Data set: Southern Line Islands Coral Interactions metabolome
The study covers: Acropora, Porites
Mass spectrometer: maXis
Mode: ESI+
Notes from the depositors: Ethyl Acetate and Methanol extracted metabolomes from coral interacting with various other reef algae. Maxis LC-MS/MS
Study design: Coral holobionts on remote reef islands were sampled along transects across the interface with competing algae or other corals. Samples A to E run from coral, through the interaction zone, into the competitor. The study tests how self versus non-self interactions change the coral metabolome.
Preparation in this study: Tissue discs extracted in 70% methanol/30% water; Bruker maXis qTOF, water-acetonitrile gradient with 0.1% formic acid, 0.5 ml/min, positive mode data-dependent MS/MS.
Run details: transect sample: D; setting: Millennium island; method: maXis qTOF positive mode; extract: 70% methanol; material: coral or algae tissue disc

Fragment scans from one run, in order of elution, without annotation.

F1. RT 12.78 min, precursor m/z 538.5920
- VS above 50% of base peak: 158.9607 254.2855 498.2780 535.3636 536.5701 538.5923
- S 20-50%: 181.0817 196.2168 246.0957 253.1360 266.9982 267.1599 279.1125 299.3266 309.1291 313.2164 331.1845 378.1928 385.2426 495.2650 535.9317 536.2984

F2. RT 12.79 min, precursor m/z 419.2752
- VS above 50% of base peak: 419.2785
- S 20-50%: 417.2519 417.2965
- M 5-20%: 109.1115 125.0291 155.0653 163.0747 191.1035 193.0785 209.0804 245.0751 250.2147 251.1240 275.1523 279.1250 291.2273 293.1411 349.1920 350.2076 371.2504 417.2079 417.2143

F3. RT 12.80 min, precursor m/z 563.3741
- VS above 50% of base peak: 226.9505 520.5831 563.3775
- S 20-50%: 158.9641 254.2837 282.3142 284.2929 285.2941 561.3167 561.3575
- M 5-20%: 45.9165 90.9733 123.0894 280.2967 283.3121 363.2473 475.3858 501.2755 560.4460 561.4058 561.4348 561.4990

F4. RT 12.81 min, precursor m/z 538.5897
- VS above 50% of base peak: 495.2616 536.5706 538.5889
- S 20-50%: 158.9582 180.1042 200.9499 226.9524 233.1897 254.2778 268.2914 277.1367 282.3153 283.3237 296.3224 349.0018 378.9120 465.5046 472.7640 492.5415 496.2677 535.5656 536.4479

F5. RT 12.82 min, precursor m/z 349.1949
- VS above 50% of base peak: 133.9876 136.1155 141.0898 147.1149 176.8230 179.1143 202.1170 207.1334 217.0748 219.1382 249.0664 249.1418 258.1403 263.1625 275.1360 289.1349 289.1616 293.1380 304.2131 333.1998 347.2025 347.2780

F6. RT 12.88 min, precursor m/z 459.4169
- VS above 50% of base peak: 107.0450 128.0499 168.0693 207.1807 226.9551 255.0179 265.1020 303.1790 321.0807 327.1447 331.2107 337.1630 371.2365 374.3160 389.2590 391.2280 391.2816 401.2558 427.7359 431.0848 457.2968 457.3417

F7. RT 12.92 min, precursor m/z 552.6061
- VS above 50% of base peak: 254.2822 255.2906 256.2614 282.3130
- S 20-50%: 107.9714 155.1353 158.9636 213.1586 216.9225 225.1283 226.2556 259.1724 283.3176 310.3173 355.2587 464.5214 465.5242 466.5350 520.5840 550.3523 550.6078 550.6216

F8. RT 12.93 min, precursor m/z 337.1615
- VS above 50% of base peak: 123.0382 164.9947 177.1204 181.0864 193.0847 207.0944 251.1325
- S 20-50%: 109.0661 121.0623 127.0853 135.0016 194.0816 197.0374 206.1274 223.1260 227.1156 230.8047 252.7500 261.1435 291.1434 335.1372 335.1827

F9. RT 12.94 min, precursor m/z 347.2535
- VS above 50% of base peak: 98.0598 123.0447 147.0166 158.9637 169.0819 178.0619 197.0708 205.0799 215.0631 223.0842 224.0931 233.0566 251.1165 255.1575 263.0927 281.1541 287.1463 287.2070 289.1388 291.1500 291.2043 317.1561

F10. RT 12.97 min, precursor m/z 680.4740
- VS above 50% of base peak: 125.0914 146.9583 177.0960 226.9465 244.1631 292.9111 317.2935 349.2771 359.2462 417.2773 431.3100 491.2819 538.5967 543.5120 545.4706 607.3958 608.3862 663.4543 665.4563 677.4738 678.4220 678.5295

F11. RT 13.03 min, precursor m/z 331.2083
- VS above 50% of base peak: 331.2081
- M 5-20%: 110.1014 119.0863 123.0786 128.9497 137.0581 145.0228 149.1333 198.1283 217.0376 253.0599 263.1249 275.1695 311.1098 329.1627 329.1916 329.2169
- W below 5%: 165.1223 177.1308 190.1586 261.0820 291.1329

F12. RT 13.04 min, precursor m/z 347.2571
- VS above 50% of base peak: 124.0521 256.2646 259.1497 273.1823 278.1389 345.1833
- S 20-50%: 108.0851 109.1013 123.0499 243.1259 251.0912 267.9145 274.1667 277.0976 277.1274 277.1771 280.1174 281.0709 289.2038 291.1600 293.1945 332.1884

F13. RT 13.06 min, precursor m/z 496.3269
- VS above 50% of base peak: 226.9501
- S 20-50%: 158.9628 494.5666 496.3289
- M 5-20%: 147.1200 169.1384 179.0983 191.0705 220.1320 227.9541 294.9789 358.1557 361.2056 362.9247 389.2050 395.2871 429.2726 455.1368 471.7822 493.2920 493.3412 493.3771

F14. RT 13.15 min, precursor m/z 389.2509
- VS above 50% of base peak: 389.2518
- M 5-20%: 105.9480 123.0390 123.1428 149.0204 165.0560 165.0841 175.0682 187.0074 194.8364 213.1614 217.1169 248.1607 249.1838 263.1606 291.1534 295.1848 305.2055 333.1833 347.1497 375.2607 387.2327

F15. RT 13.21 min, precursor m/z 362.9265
- VS above 50% of base peak: 158.9641 226.9547
- S 20-50%: 90.9777 227.9569 361.2141
- M 5-20%: 106.0632 123.1120 165.0464 173.0182 178.9854 193.0881 205.0351 264.1570 293.1003 303.1587 305.2067 315.1932 316.1586 318.1896 321.1539 347.2180 353.0463

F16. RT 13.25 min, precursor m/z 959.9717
- VS above 50% of base peak: 226.9484 242.9207
- S 20-50%: 228.9512 363.9153 418.8808 424.8942 430.9091 434.8928 492.8758 535.1335 554.8606 565.0764 610.7833 644.8708 684.8240 690.8151 758.8584 822.7850 958.1213
- M 5-20%: 333.3387 380.9022 786.7706

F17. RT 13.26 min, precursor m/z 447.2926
- VS above 50% of base peak: 447.2894
- S 20-50%: 249.1801 297.1744
- M 5-20%: 134.0317 207.0307 223.0927 234.1238 234.9162 235.0871 235.1237 251.1239 252.2369 268.8861 275.1503 288.2023 291.1120 338.3685 346.1856 377.2480 395.9286 410.1969 431.2935

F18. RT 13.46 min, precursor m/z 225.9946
- VS above 50% of base peak: 118.9422 118.9666 138.9649 174.9865
- S 20-50%: 104.9608 105.9416 108.9678 109.0657 113.9369 113.9752 116.9702 117.0705 117.9347 117.9572 121.0729 135.9412 140.9813 141.9756 146.0886 166.9531 187.9252 199.0815

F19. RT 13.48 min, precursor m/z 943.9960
- VS above 50% of base peak: 943.9946
- S 20-50%: 253.1127 265.1067 302.1694 603.1036 620.7535 734.6714 767.4175 791.8967 794.8959 822.3268 824.5884 923.0538
- M 5-20%: 65.9157 746.7723 764.0470 937.4952

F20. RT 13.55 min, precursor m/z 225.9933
- VS above 50% of base peak: 118.9400 120.9513 138.9619 166.9553
- S 20-50%: 96.9377 99.9709 101.9474 111.1124 116.9351 119.0820 122.9506 123.1162 126.0328 129.9914 139.9626 140.9651 149.9047 156.9737 158.9686 161.9561 175.9694 184.9744

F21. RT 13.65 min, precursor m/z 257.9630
- VS above 50% of base peak: 136.9193 198.9122 232.9803
- S 20-50%: 110.0658 111.0703 114.9719 136.9694 139.9601 140.0542 142.0374 154.9342 156.9747 167.9006 171.0958 172.9466 185.9064 198.9341 200.8576 214.9168 216.9230 234.9376 236.9348

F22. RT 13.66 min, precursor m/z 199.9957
- VS above 50% of base peak: 96.9375 120.9538 138.9566 144.9913 156.9584 156.9730 158.9703 174.9767 176.9799
- S 20-50%: 78.8777 106.9889 113.9030 117.9313 118.9385 132.0190 134.9318 140.9601 157.9586 167.0380 168.9598 189.1140 194.9902

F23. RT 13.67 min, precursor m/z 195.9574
- VS above 50% of base peak: 174.9721
- S 20-50%: 86.9452 116.9758 120.9519 128.9087 135.9347 138.9522 155.8942 156.9572 159.0285 178.9176
- M 5-20%: 116.9327 136.9740 146.9704 153.0053 156.8998 175.1046 175.9616

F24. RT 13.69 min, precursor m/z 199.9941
- VS above 50% of base peak: 96.9395 138.9574 140.9587 156.9689
- S 20-50%: 80.9057 101.9505 106.9922 113.9561 116.9285 116.9830 117.9573 120.9517 122.9460 130.0434 138.9916 141.9591 142.9568 152.1105 158.9680 174.9744 175.9723 176.9611

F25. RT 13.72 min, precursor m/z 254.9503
- VS above 50% of base peak: 132.9028 142.9139 184.9686 192.1836 198.9265 234.9499 252.9486
- S 20-50%: 104.9667 109.9384 138.9634 142.9448 156.9746 159.9888 166.9146 167.9137 167.9808 168.9220 183.9036 185.9226 195.9126 216.9305 224.1135

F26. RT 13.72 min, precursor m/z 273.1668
- VS above 50% of base peak: 134.9434 153.9126 154.9217 167.9008 186.9553 193.0095 198.9294 234.7424 234.9514
- S 20-50%: 152.9540 156.9871 158.9257 168.9262 169.0841 174.0895 174.8967 186.9214 190.9413 195.9348 216.9387 233.9107 236.9492

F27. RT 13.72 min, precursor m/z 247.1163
- VS above 50% of base peak: 135.0517 143.9484 149.9093 162.9350 167.9163 168.0272 177.9101 194.9221 228.9121
- S 20-50%: 143.9770 152.9536 155.0282 162.0546 176.9266 184.9659 185.9317 190.9303 196.9083 203.8415 227.9315
- M 5-20%: 212.9139

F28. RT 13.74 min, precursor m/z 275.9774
- VS above 50% of base peak: 133.9104 183.9085 198.9262 213.9285 234.9521
- S 20-50%: 112.9194 113.9650 118.9666 165.9003 168.9261 176.8973 178.9175 179.9145 193.9077 195.0553 198.8848 201.9333 205.9009 208.8990 218.9382 252.9641 257.9712

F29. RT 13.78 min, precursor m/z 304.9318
- VS above 50% of base peak: 200.9506 231.9000 245.8985 248.9414 263.9017
- S 20-50%: 145.1017 161.1287 161.9964 176.0145 216.8995 223.9109 225.8539 227.8855 229.8798 237.8846 245.1336 255.8952 261.9184 264.8984 284.8435 289.1390 289.8773

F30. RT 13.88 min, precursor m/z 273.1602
- VS above 50% of base peak: 84.0834 134.9481 158.9257 198.9306 216.9392 234.9540 247.0233 258.8962
- S 20-50%: 136.9228 152.9537 168.9366 176.9319 178.9177 196.8889 199.9334 210.9322 220.9723 241.0013 248.9383 256.1750 259.9284
- M 5-20%: 91.0550

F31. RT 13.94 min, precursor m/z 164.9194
- VS above 50% of base peak: 124.0761 141.9684
- S 20-50%: 84.9561 122.0933 135.9347

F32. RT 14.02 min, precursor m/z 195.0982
- VS above 50% of base peak: 138.9593
- S 20-50%: 108.0224 108.1035 110.0073 120.9569 151.9657 153.9472 156.9635 156.9788 174.9728
- M 5-20%: 95.0849 109.0575 122.9703
